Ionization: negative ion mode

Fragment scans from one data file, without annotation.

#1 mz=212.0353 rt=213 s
above 50% of base peak: 212.0354 | below 15%: 202.0788

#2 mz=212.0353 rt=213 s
above 50% of base peak: 212.0354 | below 15%: 202.0788

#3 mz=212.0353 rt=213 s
above 50% of base peak: 212.0354 | below 15%: 202.0788

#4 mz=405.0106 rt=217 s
above 50% of base peak: 405.0108 | below 15%: 202.0788

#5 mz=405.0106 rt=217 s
above 50% of base peak: 405.0110 | below 15%: 202.0788

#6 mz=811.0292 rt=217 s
above 50% of base peak: 405.0109 | below 15%: 406.0138

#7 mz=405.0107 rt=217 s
above 50% of base peak: 405.0103 | below 15%: 202.0788

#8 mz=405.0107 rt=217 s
above 50% of base peak: 405.0108 | below 15%: 202.0788

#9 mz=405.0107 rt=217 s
above 50% of base peak: 405.0113 | below 15%: 202.0788

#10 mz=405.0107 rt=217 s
above 50% of base peak: 405.0112 | below 15%: 202.0788

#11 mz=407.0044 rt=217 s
above 50% of base peak: 407.0092 | below 15%: 202.0788

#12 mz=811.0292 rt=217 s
above 50% of base peak: 405.0108

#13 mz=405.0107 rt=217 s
above 50% of base peak: 405.0113 | below 15%: 202.0788

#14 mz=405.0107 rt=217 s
above 50% of base peak: 405.0113 | below 15%: 202.0788

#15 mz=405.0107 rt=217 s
above 50% of base peak: 405.0109 | below 15%: 202.0788

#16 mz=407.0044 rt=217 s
above 50% of base peak: 405.0107 | below 15%: 407.0044

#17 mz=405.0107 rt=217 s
above 50% of base peak: 405.0108 | below 15%: 202.0788

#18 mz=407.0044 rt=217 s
above 50% of base peak: 407.0093 | below 15%: 202.0788

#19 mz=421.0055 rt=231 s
above 50% of base peak: 421.0060 | below 15%: 341.0484

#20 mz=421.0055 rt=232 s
above 50% of base peak: 421.0061 | below 15%: 341.0488

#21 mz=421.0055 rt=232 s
above 50% of base peak: 421.0056

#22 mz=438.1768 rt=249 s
above 50% of base peak: 61.9884 | 15-50%: 202.0788

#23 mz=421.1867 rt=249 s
above 50% of base peak: 202.0788 421.1870 | below 15%: 203.0829

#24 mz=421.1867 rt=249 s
above 50% of base peak: 202.0788

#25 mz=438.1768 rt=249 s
above 50% of base peak: 61.9885 | below 15%: 202.0788

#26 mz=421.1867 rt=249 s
above 50% of base peak: 202.0788 | 15-50%: 421.1872 | below 15%: 203.0822

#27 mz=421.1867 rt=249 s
above 50% of base peak: 202.0788

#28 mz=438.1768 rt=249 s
above 50% of base peak: 61.9884 | 15-50%: 202.0788

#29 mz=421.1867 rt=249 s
above 50% of base peak: 421.1867

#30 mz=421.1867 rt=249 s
above 50% of base peak: 202.0788

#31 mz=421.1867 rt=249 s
above 50% of base peak: 202.0788

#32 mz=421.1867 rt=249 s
above 50% of base peak: 202.0788

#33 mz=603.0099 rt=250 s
above 50% of base peak: 559.0199 | 15-50%: 603.0095 | below 15%: 79.9574 202.0788 479.0262 560.0226 584.9996

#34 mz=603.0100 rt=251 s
above 50% of base peak: 603.0099

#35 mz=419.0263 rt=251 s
above 50% of base peak: 202.0788 | 15-50%: 96.9601 145.9631 196.9762 203.0821 419.0263 | below 15%: 115.0037 126.9647 163.9861 172.9914 188.9863 279.0062 279.9957 405.0107

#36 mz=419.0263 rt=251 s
above 50% of base peak: 419.0268 | below 15%: 202.0788 404.0030

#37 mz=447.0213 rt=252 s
above 50% of base peak: 403.0318 | below 15%: 202.0788

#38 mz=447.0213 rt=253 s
above 50% of base peak: 447.0213

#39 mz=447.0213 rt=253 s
above 50% of base peak: 403.0320 | below 15%: 202.0788

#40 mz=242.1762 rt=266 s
above 50% of base peak: 242.1762

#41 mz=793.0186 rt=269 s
above 50% of base peak: 793.0184 | 15-50%: 171.9835 251.0019 713.0615 | below 15%: 108.0217 202.0788 479.0261

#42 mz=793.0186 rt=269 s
above 50% of base peak: 793.0190 | 15-50%: 171.9837 713.0621 | below 15%: 248.0149 251.0020 479.0266

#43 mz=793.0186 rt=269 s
above 50% of base peak: 793.0187 | 15-50%: 171.9836 713.0617

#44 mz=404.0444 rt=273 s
above 50% of base peak: 61.9884 | below 15%: 202.0788

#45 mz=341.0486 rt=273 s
above 50% of base peak: 341.0488 | 15-50%: 108.0218

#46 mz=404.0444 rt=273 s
above 50% of base peak: 61.9884 | below 15%: 202.0788

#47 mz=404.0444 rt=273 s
above 50% of base peak: 61.9884 | below 15%: 202.0788

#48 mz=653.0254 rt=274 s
above 50% of base peak: 653.0268 | below 15%: 79.9575 80.9653 479.0273 480.0335 481.0426

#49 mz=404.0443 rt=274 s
above 50% of base peak: 61.9884 | 15-50%: 202.0788

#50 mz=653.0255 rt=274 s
above 50% of base peak: 79.9574 653.0255 | 15-50%: 80.9652 479.0265 | below 15%: 171.9835 202.0788 251.0019 415.0639 481.0420

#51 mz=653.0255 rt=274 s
above 50% of base peak: 653.0261 | 15-50%: 79.9575

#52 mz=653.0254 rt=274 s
above 50% of base peak: 653.0258 | below 15%: 79.9574

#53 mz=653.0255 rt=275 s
above 50% of base peak: 653.0252 | 15-50%: 79.9573

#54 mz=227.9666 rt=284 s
above 50% of base peak: 78.9189 227.9664

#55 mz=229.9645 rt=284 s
above 50% of base peak: 80.9169 229.9645 | below 15%: 185.9746 202.0788

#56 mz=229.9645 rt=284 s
above 50% of base peak: 80.9168 229.9644

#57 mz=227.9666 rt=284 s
above 50% of base peak: 78.9189 227.9666

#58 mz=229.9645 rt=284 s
above 50% of base peak: 80.9169 229.9646 | below 15%: 185.9748 202.0788

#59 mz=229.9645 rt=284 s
above 50% of base peak: 80.9169 229.9646

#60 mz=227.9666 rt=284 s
above 50% of base peak: 78.9189 | 15-50%: 227.9666

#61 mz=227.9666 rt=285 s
above 50% of base peak: 78.9189 227.9663

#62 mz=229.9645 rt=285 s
above 50% of base peak: 80.9169 229.9645 | below 15%: 185.9747 202.0788

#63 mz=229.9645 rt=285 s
above 50% of base peak: 80.9169 229.9646

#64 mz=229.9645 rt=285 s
above 50% of base peak: 80.9169 229.9645

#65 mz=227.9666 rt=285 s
above 50% of base peak: 78.9189 | 15-50%: 227.9664

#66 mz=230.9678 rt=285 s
above 50% of base peak: 80.9169 | 15-50%: 230.9679 | below 15%: 202.0788

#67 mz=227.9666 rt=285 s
above 50% of base peak: 78.9189 227.9664

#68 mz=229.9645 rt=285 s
above 50% of base peak: 80.9169 229.9647

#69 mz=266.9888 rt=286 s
above 50% of base peak: 108.0219 266.9890

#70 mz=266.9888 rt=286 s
above 50% of base peak: 108.0217 266.9887

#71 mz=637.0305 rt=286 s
above 50% of base peak: 637.0309 | below 15%: 79.9574 80.9653 202.0788 479.0268 480.0349

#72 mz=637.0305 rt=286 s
above 50% of base peak: 637.0305 | below 15%: 79.9574 80.9652 202.0788 479.0263 480.0343

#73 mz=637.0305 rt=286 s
above 50% of base peak: 637.0306 | below 15%: 79.9574 479.0266

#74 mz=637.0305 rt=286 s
above 50% of base peak: 637.0308 | below 15%: 79.9574

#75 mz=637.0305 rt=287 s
above 50% of base peak: 637.0301 | 15-50%: 79.9574 80.9652 479.0262 | below 15%: 108.0218 171.9833 202.0788 251.0019 415.0636 480.0321

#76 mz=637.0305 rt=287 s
above 50% of base peak: 637.0294 | 15-50%: 79.9573 479.0260 | below 15%: 80.9651 171.9833 202.0788 248.0143 415.0646

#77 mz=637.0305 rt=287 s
above 50% of base peak: 637.0300 | 15-50%: 79.9573 479.0263

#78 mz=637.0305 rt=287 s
above 50% of base peak: 637.0308 | 15-50%: 79.9575 479.0270

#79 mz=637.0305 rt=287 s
above 50% of base peak: 637.0302 | below 15%: 79.9573

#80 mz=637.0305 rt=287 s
above 50% of base peak: 637.0310 | below 15%: 79.9574 80.9652 202.0788 479.0266 480.0339

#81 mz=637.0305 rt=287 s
above 50% of base peak: 637.0306 | below 15%: 79.9574 80.9652 202.0788 479.0267 480.0345

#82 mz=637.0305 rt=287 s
above 50% of base peak: 637.0307 | below 15%: 79.9574

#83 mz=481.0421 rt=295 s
above 50% of base peak: 481.0425 | below 15%: 324.0466

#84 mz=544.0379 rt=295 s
above 50% of base peak: 481.0422 | below 15%: 202.0788

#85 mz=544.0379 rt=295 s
above 50% of base peak: 481.0423 | below 15%: 123.0088 202.0788 324.0462 356.0354 482.0458

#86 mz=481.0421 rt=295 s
above 50% of base peak: 481.0424 | below 15%: 324.0463

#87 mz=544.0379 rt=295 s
above 50% of base peak: 481.0422 | below 15%: 123.0090 202.0788 356.0356 482.0456

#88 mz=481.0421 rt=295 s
above 50% of base peak: 481.0421 | 15-50%: 108.0217

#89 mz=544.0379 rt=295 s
above 50% of base peak: 481.0432 | 15-50%: 61.9885 356.0364 | below 15%: 108.0220 123.0091 248.0155 296.0518 323.0392 324.0468 327.0339 482.0461

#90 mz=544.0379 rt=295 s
above 50% of base peak: 481.0419 | 15-50%: 202.0788

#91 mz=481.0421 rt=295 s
above 50% of base peak: 481.0423 | 15-50%: 108.0218
